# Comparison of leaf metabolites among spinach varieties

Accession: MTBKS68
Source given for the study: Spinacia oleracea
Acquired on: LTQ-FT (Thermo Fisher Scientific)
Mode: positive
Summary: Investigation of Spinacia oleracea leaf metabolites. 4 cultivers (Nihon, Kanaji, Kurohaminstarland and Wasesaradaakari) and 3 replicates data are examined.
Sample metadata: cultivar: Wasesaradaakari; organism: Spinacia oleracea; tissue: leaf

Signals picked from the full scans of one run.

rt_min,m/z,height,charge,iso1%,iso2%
46.84,583.414,2.0e4,-,-,-
46.84,249.206,1.1e4,-,-,-
46.84,702.471,7.9e3,-,-,-
46.84,300.709,7.4e3,-,-,-
46.84,260.855,4.9e3,-,-,-
46.84,391.298,4.5e3,-,-,-
46.87,391.789,1.1e4,-,-,-
46.87,602.447,6.8e3,-,-,-
46.87,249.181,6.0e3,-,-,-
46.89,1103.705,9.1e3,-,-,-
46.95,615.404,7.6e3,-,-,-
46.95,899.651,7.5e3,-,-,-
46.95,380.023,3.6e3,-,-,-
46.98,635.431,2.8e4,-,-,-
46.98,266.232,1.9e4,-,-,-
46.98,1391.849,1.8e4,-,-,-
47.00,1100.714,9.5e3,-,-,-
47.00,142.097,9.2e3,-,-,-
47.00,1095.861,7.1e3,-,-,-
47.00,378.046,4.7e3,-,-,-
47.03,740.523,3.1e4,-,-,-
47.03,378.029,1.9e4,-,-,-
47.03,783.624,6.4e3,-,-,-
47.03,1123.613,3.8e3,-,-,-
47.06,376.031,1.9e4,-,-,-
47.06,327.271,8.6e3,-,-,-
47.06,785.564,6.0e3,-,-,-
47.09,188.020,8.7e3,-,-,-
47.12,741.527,1.6e4,-,-,-
47.12,811.920,1.4e4,-,-,-
47.12,391.788,1.2e4,-,-,-
47.12,810.900,7.5e3,-,-,-
47.12,279.159,7.1e3,-,-,-
47.12,811.382,5.7e3,-,-,-
47.15,810.433,5.9e3,-,-,-
47.15,391.795,4.0e3,-,-,-
47.20,235.165,1.2e4,-,-,-
47.20,391.304,3.6e3,-,-,-
47.23,717.527,4.5e4,-,-,-
47.23,391.788,1.3e4,-,-,-
47.23,1200.768,9.0e3,-,-,-
47.23,1215.783,6.0e3,-,-,-
47.26,541.282,1.9e4,-,-,-
47.26,540.933,4.1e3,-,-,-
47.29,804.553,5.9e3,-,-,-
47.29,235.183,4.6e3,-,-,-
47.29,378.019,4.1e3,-,-,-
47.32,1214.784,8.5e3,-,-,-
47.32,820.526,6.5e3,-,-,-
47.35,1390.844,2.2e4,-,-,-
47.35,718.530,1.1e4,-,-,-
47.35,782.467,5.7e3,-,-,-
47.38,1139.654,4.0e4,-,-,-
47.38,376.042,2.8e4,-,-,-
47.38,787.596,6.3e3,-,-,-
47.38,726.340,3.5e3,-,-,-
47.41,716.498,8.3e3,-,-,-
47.41,585.434,4.4e3,-,-,-
47.45,391.796,5.9e3,-,-,-
47.45,1123.619,5.3e3,-,-,-
47.45,708.459,3.5e3,-,-,-
47.50,1140.658,3.4e4,1,36,-
47.50,376.031,2.1e4,-,-,-
47.50,266.233,1.9e4,-,-,-
47.50,698.448,1.3e4,-,-,-
47.50,377.047,6.7e3,-,-,-
47.53,236.184,4.6e4,-,-,-
47.53,726.361,2.6e4,-,-,-
47.53,810.379,8.6e3,-,-,-
47.53,304.642,7.0e3,-,-,-
47.56,658.409,1.4e4,-,-,-
47.56,785.607,5.8e3,-,-,-
47.59,470.357,9.8e3,-,-,-
47.59,394.317,7.6e3,-,-,-
47.62,188.019,1.1e4,-,-,-
47.62,380.025,6.1e3,-,-,-
47.65,376.031,2.2e4,-,-,-
47.65,1495.688,1.2e4,-,-,-
47.65,784.014,6.5e3,-,-,-
47.68,1200.771,1.1e4,1,81,-
47.68,391.265,6.6e3,-,-,-
47.68,783.467,5.8e3,-,-,-
47.70,785.577,3.1e4,-,-,-
47.70,782.620,2.0e4,1,34,-
47.70,378.029,1.7e4,-,-,-
47.70,765.507,9.6e3,-,-,-
47.70,394.323,6.1e3,-,-,-
47.73,784.605,2.0e4,-,-,-
47.73,391.777,9.3e3,-,-,-
47.73,747.575,6.7e3,-,-,-
47.76,310.310,3.4e4,1,29,-
47.76,376.031,2.7e4,-,-,-
47.76,758.570,1.2e4,-,-,-
47.76,1218.782,9.0e3,-,-,-
47.76,376.023,5.9e3,-,-,-
47.79,391.276,3.3e4,2,32,-
47.79,742.540,2.7e4,-,-,-
47.79,779.541,1.3e4,-,-,-
47.79,1183.669,1.1e4,1,93,-
47.79,772.588,1.0e4,-,-,-
